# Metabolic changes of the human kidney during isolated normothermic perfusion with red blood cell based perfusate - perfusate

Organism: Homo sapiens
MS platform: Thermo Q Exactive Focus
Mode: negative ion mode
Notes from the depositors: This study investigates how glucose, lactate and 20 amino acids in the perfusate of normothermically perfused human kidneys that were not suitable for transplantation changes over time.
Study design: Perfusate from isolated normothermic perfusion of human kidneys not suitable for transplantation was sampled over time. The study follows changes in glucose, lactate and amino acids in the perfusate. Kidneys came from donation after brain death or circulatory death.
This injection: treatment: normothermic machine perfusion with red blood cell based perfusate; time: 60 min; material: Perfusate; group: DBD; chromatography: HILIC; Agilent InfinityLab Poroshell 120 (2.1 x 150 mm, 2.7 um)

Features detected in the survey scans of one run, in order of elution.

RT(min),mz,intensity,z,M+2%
11.02,179.072,3.2e4,-,-
11.02,371.119,3.1e4,-,-
11.02,239.094,3.0e4,-,-
11.03,101.024,1.4e5,-,-
11.03,316.540,7.3e4,-,-
11.03,159.095,5.9e4,-,-
11.04,148.991,4.3e4,-,-
11.05,218.067,5.7e4,-,-
11.05,72.993,3.0e4,-,-
11.05,391.045,1.2e5,-,-
11.05,338.016,7.9e4,-,-
11.05,189.077,5.7e4,-,-
11.05,112.040,3.0e4,-,-
11.06,339.014,4.0e4,-,-
11.07,201.025,1.7e5,-,-
11.07,677.038,1.4e5,1,46
11.07,444.970,1.2e5,-,-
11.07,661.062,6.6e4,1,73
11.07,140.986,5.2e4,-,-
11.07,190.035,3.9e4,-,-
11.07,671.162,1.1e5,1,23
11.07,446.965,6.4e4,-,-
11.08,174.937,1.7e5,-,-
11.08,174.040,1.5e5,-,-
11.08,157.025,8.2e4,-,-
11.08,160.935,7.6e4,-,-
11.08,299.565,6.9e4,-,-
11.08,357.286,3.7e4,-,-
11.08,644.091,5.5e4,1,-
11.08,119.069,5.2e4,-,-
11.08,291.219,5.0e4,-,-
11.08,476.083,3.9e4,-,-
11.08,282.962,3.7e4,-,-
11.08,413.017,3.1e4,-,-
11.09,147.030,1.6e5,-,-
11.09,92.034,2.0e5,-,-
11.09,98.956,1.9e5,-,-
11.09,335.035,9.2e4,-,-
11.09,144.030,3.3e4,-,-
11.09,203.023,2.9e4,-,-
11.10,384.045,2.5e5,-,-
11.10,411.020,1.2e5,1,-
11.10,321.542,5.4e4,2,-
11.11,600.138,9.0e4,1,-
11.11,97.959,3.3e4,-,-
11.11,643.089,1.4e5,-,-
11.11,122.033,4.2e4,-,-
11.12,343.066,1.1e5,2,-
11.12,487.128,7.4e4,-,-
11.12,393.661,6.5e4,-,-
11.12,114.934,6.2e4,-,-
11.12,136.991,5.1e4,-,-
11.12,118.926,3.5e4,-,-
11.12,118.942,3.2e4,-,-
11.12,464.585,3.1e4,-,-
11.12,687.139,2.5e5,1,-
11.12,329.187,5.8e4,-,-
11.12,649.193,5.0e4,-,-
11.12,159.114,4.8e4,-,-
11.12,486.060,4.8e4,2,-
11.12,393.012,4.5e4,-,-
11.12,164.067,4.1e4,-,-
11.12,300.066,3.1e4,-,-
11.12,146.025,3.1e4,-,-
11.13,321.041,1.5e5,-,-
11.13,646.255,5.6e4,-,-
11.13,229.119,5.6e4,-,-
11.13,583.173,5.5e4,-,-
11.13,187.072,3.5e4,-,-
11.13,385.047,3.1e4,-,-
11.13,508.086,3.1e4,-,-
11.13,356.923,3.0e4,-,-
11.14,159.066,1.1e5,-,-
11.14,140.986,5.5e4,-,-
11.14,119.000,5.3e4,-,-
11.14,178.963,3.2e4,-,-
11.15,308.054,7.2e4,-,-
11.15,205.071,7.0e4,-,-
11.15,163.955,4.0e4,-,-
11.15,203.103,4.0e4,-,-
11.15,88.012,4.5e4,-,-
11.16,161.045,2.0e5,-,-
11.16,92.975,4.6e4,-,-
11.17,119.061,3.4e4,-,-
11.18,392.010,2.7e5,-,-
11.18,329.194,5.8e4,-,-
11.18,504.994,5.5e4,-,-
11.18,291.219,5.3e4,-,-
11.18,487.062,3.6e4,-,-
11.18,118.927,3.3e4,-,-
11.18,334.026,8.0e4,-,-
11.18,425.017,7.7e4,-,-
11.18,389.015,6.5e4,-,-
11.18,117.056,4.0e4,-,-
11.18,422.045,3.6e4,-,-
11.18,369.060,3.3e4,-,-
11.18,411.033,3.0e4,-,-
11.19,294.091,5.7e4,-,-
11.19,88.040,1.6e5,-,-
11.19,75.008,3.3e4,-,-
11.20,273.073,9.5e4,-,-
11.20,423.038,7.4e4,-,-
11.20,299.024,6.8e4,-,-
11.20,311.019,6.0e4,-,-
11.20,494.550,4.2e4,-,-
11.20,311.168,3.8e4,-,-
11.20,337.019,6.6e4,-,-
11.20,119.000,5.4e4,-,-
11.20,467.993,5.3e4,-,-
11.20,169.976,4.8e4,-,-
11.20,473.074,4.4e4,-,-
11.20,358.142,3.6e4,-,-
11.20,237.894,3.2e4,-,-
11.20,134.054,3.2e4,-,-
11.21,165.009,1.2e5,-,-
11.21,98.967,5.5e4,-,-
11.21,618.112,5.5e4,-,-
11.21,244.001,4.1e4,-,-
11.21,96.977,3.1e4,-,-
11.22,247.093,1.4e5,-,-
11.22,164.510,1.2e5,-,-
11.22,721.066,8.6e4,1,-
11.22,122.033,4.2e4,-,-
11.22,393.043,3.9e4,-,-
11.22,377.024,3.5e4,-,-
11.22,393.007,3.4e4,-,-
11.22,946.144,3.4e4,-,-
11.22,77.298,3.1e4,-,-
11.23,494.049,9.1e4,-,-
11.23,96.986,3.1e4,-,-
11.23,617.117,1.3e5,-,-
11.23,472.573,9.8e4,-,-
11.23,168.006,5.0e4,-,-
11.23,291.212,4.7e4,-,-
11.23,212.005,4.3e4,-,-
11.23,340.020,3.9e4,-,-
11.23,366.985,3.9e4,-,-
11.23,638.095,3.1e4,-,-
11.23,152.035,3.0e4,-,-
11.23,515.031,3.0e4,-,-
11.24,329.186,6.0e4,-,-
11.24,140.986,4.9e4,-,-
11.24,308.552,3.2e4,-,-
11.24,328.874,4.1e4,-,-
11.25,163.025,2.2e5,-,-
11.25,131.035,1.8e5,-,-
11.25,217.003,1.8e5,-,-
11.26,130.948,1.3e5,-,-
11.26,581.114,3.9e4,-,-
11.26,290.954,3.3e4,-,-
11.27,421.041,2.2e5,-,-
11.27,386.039,5.7e4,-,-
11.27,119.069,5.5e4,-,-
11.27,175.036,4.9e4,-,-
11.27,310.054,3.5e4,-,-
11.27,580.162,3.2e4,-,-
11.29,88.040,1.2e5,-,-
11.29,226.072,3.3e4,-,-
11.29,123.027,5.9e4,-,-
11.29,122.032,3.8e4,-,-
11.30,416.597,1.3e5,-,-
11.30,140.986,4.8e4,-,-
11.30,171.006,1.8e5,-,-
11.30,833.194,5.8e4,1,-
11.30,96.986,3.0e4,-,-
11.31,461.980,1.6e5,-,-
11.31,463.978,1.5e5,-,-
11.31,418.030,1.1e5,-,-
11.32,417.098,4.2e4,-,-
11.32,229.012,3.8e4,-,-
11.33,230.873,3.7e4,-,-
11.33,154.062,2.0e5,1,-
11.33,140.917,1.3e5,-,-
11.33,228.876,8.8e4,-,-
11.33,122.907,8.7e4,-,-
11.33,135.895,3.6e4,-,-
11.35,364.055,4.1e4,-,-
11.35,420.027,4.1e4,-,-
11.36,122.033,3.2e4,-,-
11.37,96.976,1.2e5,-,-
11.37,119.000,5.4e4,-,-
11.37,142.979,4.4e4,-,-
11.38,549.166,8.9e4,1,-
11.38,126.056,5.1e4,-,-
11.38,679.122,3.8e4,-,-
11.38,525.143,3.5e4,-,-
11.38,699.217,3.2e4,-,-
11.39,861.266,1.5e5,1,15
11.39,790.243,1.5e5,1,22
11.39,566.157,6.2e4,-,-
11.39,96.986,3.2e4,-,-
11.39,386.003,3.1e4,-,-
11.39,144.975,3.0e4,-,-
11.40,303.083,4.2e4,-,-
11.40,184.994,3.9e4,-,-
11.40,389.037,3.8e4,-,-
11.40,646.184,3.6e4,-,-
11.40,371.082,9.0e4,-,-
11.40,1007.320,5.7e4,-,-
11.40,585.164,4.2e4,-,-
11.40,539.138,4.2e4,-,-
11.40,458.070,4.2e4,-,-
11.41,316.116,7.8e4,-,-
11.41,159.077,4.9e4,-,-
11.41,331.114,3.3e4,-,-
11.41,168.990,5.6e4,-,-
11.42,399.094,8.7e4,-,-
11.42,190.035,4.2e4,-,-
11.42,125.900,4.0e4,-,-
11.43,348.103,1.4e5,-,-
11.43,100.985,5.2e4,-,-
11.43,615.174,3.8e4,-,-
11.43,270.003,3.2e4,-,-
11.44,110.985,7.1e4,-,-
11.45,386.049,1.2e5,-,-
11.45,602.142,8.5e4,-,-
11.45,202.035,7.1e4,-,-
11.46,427.007,7.0e4,-,-
11.46,214.048,6.6e4,-,-
11.46,76.970,4.2e4,-,-
11.46,403.076,3.3e4,-,-
11.46,157.005,6.4e4,-,-
11.47,210.992,5.7e4,-,-
11.47,311.086,4.9e4,-,-
11.47,196.902,4.7e4,-,-
11.47,225.008,3.5e4,-,-
11.47,158.993,1.4e5,-,-
11.47,167.983,7.0e4,-,-
11.47,576.190,4.2e4,-,-
11.49,119.070,4.5e4,-,-
11.49,189.088,4.3e4,-,-
11.49,189.004,3.5e4,-,-
11.50,271.093,1.5e5,-,-
11.50,373.065,9.1e4,-,-
11.50,221.066,5.6e4,-,-
11.50,560.151,4.7e4,-,-
11.50,159.077,3.3e4,-,-
11.50,229.002,3.0e4,-,-
11.51,99.006,2.6e5,-,-
11.51,156.001,2.5e5,-,-
11.51,156.005,1.1e5,-,-
11.51,210.910,5.6e4,-,-
11.51,96.986,3.4e4,-,-
11.52,95.980,7.7e4,-,-
11.52,555.153,7.0e4,-,-
11.52,431.016,4.4e4,-,-
11.52,272.876,3.4e4,-,-
11.52,147.946,3.1e4,-,-
11.52,290.088,1.7e5,-,-
11.52,456.084,6.8e4,1,-
11.52,390.064,6.1e4,-,-
11.52,245.015,4.2e4,-,-
11.52,384.055,3.6e4,-,-
11.52,270.877,3.3e4,-,-
11.53,125.900,4.3e4,-,-
11.53,159.077,3.8e4,-,-
11.53,306.083,3.6e4,-,-
11.54,246.950,7.0e4,-,-
11.54,232.998,3.3e4,-,-
11.54,218.852,2.9e4,-,-
11.54,98.972,1.8e5,-,-
11.54,315.041,1.6e5,-,-
11.54,195.906,1.4e5,-,-
11.54,167.057,1.2e5,-,-
11.54,272.826,1.2e5,-,-
11.54,274.824,1.1e5,-,-
11.54,119.069,4.8e4,-,-
11.54,272.883,3.6e4,-,-
11.55,217.854,1.2e5,-,-
11.55,214.859,6.1e4,-,-
11.55,192.911,4.3e4,-,-
11.55,284.919,3.9e4,-,-
11.55,439.085,3.9e4,-,-
11.55,175.946,3.7e4,-,-
11.55,232.979,3.6e4,-,-
11.56,254.913,1.9e5,-,-
11.56,292.923,8.7e4,-,-
11.56,294.831,7.7e4,1,-
11.56,275.872,4.4e4,-,-
11.56,464.021,4.0e4,-,-
11.56,238.918,4.0e4,-,-
11.56,293.027,7.4e4,-,-
11.56,258.877,7.0e4,-,-
11.56,162.041,5.1e4,-,-
11.56,176.064,4.7e4,-,-
11.56,159.965,3.8e4,-,-
11.57,197.895,2.7e5,1,-
11.57,181.900,9.9e4,-,-
11.57,178.951,8.0e4,-,-
11.57,198.893,6.0e4,-,-
11.57,178.884,6.9e4,-,-
11.57,186.964,4.1e4,-,-
11.57,161.009,3.2e4,-,-
11.58,178.905,4.4e4,-,-
11.59,314.889,1.0e5,-,-
11.59,234.933,9.7e4,-,-
11.59,386.039,9.0e4,-,-
11.59,314.899,9.6e4,-,-
11.59,194.937,8.6e4,-,-
11.59,541.053,4.0e4,-,-
11.60,154.014,4.4e4,-,-
11.60,379.001,4.2e4,-,-
11.60,96.944,3.5e4,-,-
11.60,252.944,3.3e4,-,-
11.60,111.947,3.0e4,-,-
11.60,370.910,2.0e5,-,-
11.60,125.900,4.7e4,-,-
11.61,168.050,9.9e4,-,-
11.61,202.948,5.6e4,-,-
11.62,125.900,3.0e4,-,-
11.63,212.913,1.2e5,-,-
11.64,201.026,2.7e5,-,-
11.64,270.908,1.6e5,-,-
11.64,115.004,7.2e4,-,-
11.64,134.866,4.2e4,-,-
11.64,274.937,9.1e4,-,-
11.64,470.879,8.5e4,-,-
11.64,202.988,8.4e4,-,-
11.64,157.087,7.4e4,-,-
11.65,294.915,1.8e5,-,-
11.65,446.027,7.5e4,-,-
11.65,258.944,6.3e4,-,-
11.65,466.071,7.0e4,-,-
11.66,143.071,9.3e4,-,-
11.66,118.998,1.6e5,-,-
11.66,236.971,9.0e4,-,-
11.67,366.982,1.7e5,-,-
11.67,314.890,1.4e5,-,-
11.67,439.086,1.2e5,-,-
11.67,640.003,8.7e4,-,-
11.67,800.819,6.4e4,-,-
11.67,679.123,2.6e5,-,-
11.67,751.833,2.4e5,-,-
11.67,348.864,6.6e4,-,-
11.69,156.895,2.3e5,-,-
11.69,195.935,1.7e5,-,-
11.69,149.009,1.7e5,-,-
11.69,93.981,9.1e4,-,-
11.70,643.324,1.6e5,-,-
11.70,360.949,1.3e5,-,-
11.70,260.077,9.8e4,-,-
11.70,276.880,1.4e5,-,-
11.70,813.963,1.3e5,-,-
11.71,584.799,1.6e5,-,-
11.71,820.372,1.3e5,-,-
11.71,714.818,9.9e4,-,-
11.71,350.778,9.6e4,-,-
11.72,642.824,1.8e5,-,-
11.72,348.865,1.1e5,-,-
11.72,624.859,2.4e5,-,-
11.72,724.827,2.3e5,-,-
11.72,801.816,2.1e5,-,-
11.72,177.964,2.1e5,-,-
11.72,534.870,1.9e5,-,-
11.72,202.988,1.7e5,-,-
11.73,205.035,2.5e5,-,-
11.73,353.927,2.5e5,-,-
11.73,554.844,2.4e5,2,-
11.73,615.368,1.7e5,-,-
11.73,446.027,1.5e5,-,-
11.73,819.871,2.1e5,-,-
11.73,93.981,1.7e5,-,-
11.73,819.284,1.7e5,-,-
11.73,584.975,1.4e5,-,-
11.73,839.814,1.3e5,-,-
11.73,276.886,1.3e5,-,-
11.73,548.845,1.2e5,-,-
11.73,758.764,1.1e5,-,-
11.74,639.006,2.5e5,-,-
11.74,935.892,1.8e5,-,-
11.74,626.838,1.7e5,-,-
11.74,76.978,1.3e5,-,-
11.75,663.852,2.6e5,-,-
11.75,121.039,2.0e5,-,-
11.75,252.944,1.6e5,-,-
11.75,199.957,2.1e5,-,-
11.75,388.867,1.3e5,-,-
11.76,731.892,1.5e5,-,-
11.76,412.847,1.0e5,-,-
11.76,88.040,1.0e5,-,-
11.76,467.047,2.3e5,-,-
11.76,889.794,1.9e5,-,-
11.76,117.004,1.1e5,-,-
11.77,713.836,2.5e5,-,-
11.77,879.807,2.4e5,-,-
11.77,974.273,1.3e5,-,-
11.77,730.805,9.9e4,-,-
11.78,907.850,1.8e5,-,-
11.78,467.861,1.5e5,-,-
11.79,995.327,2.3e5,-,-
11.79,201.412,2.2e5,-,-
11.79,570.800,1.6e5,-,-
11.79,86.974,2.6e5,-,-
11.79,445.034,2.6e5,-,-
11.79,714.816,2.0e5,-,-
11.80,568.839,2.5e5,-,-
11.80,879.308,1.9e5,-,-
11.80,732.390,1.8e5,-,-
11.80,820.371,1.5e5,-,-
11.80,626.837,2.6e5,-,-
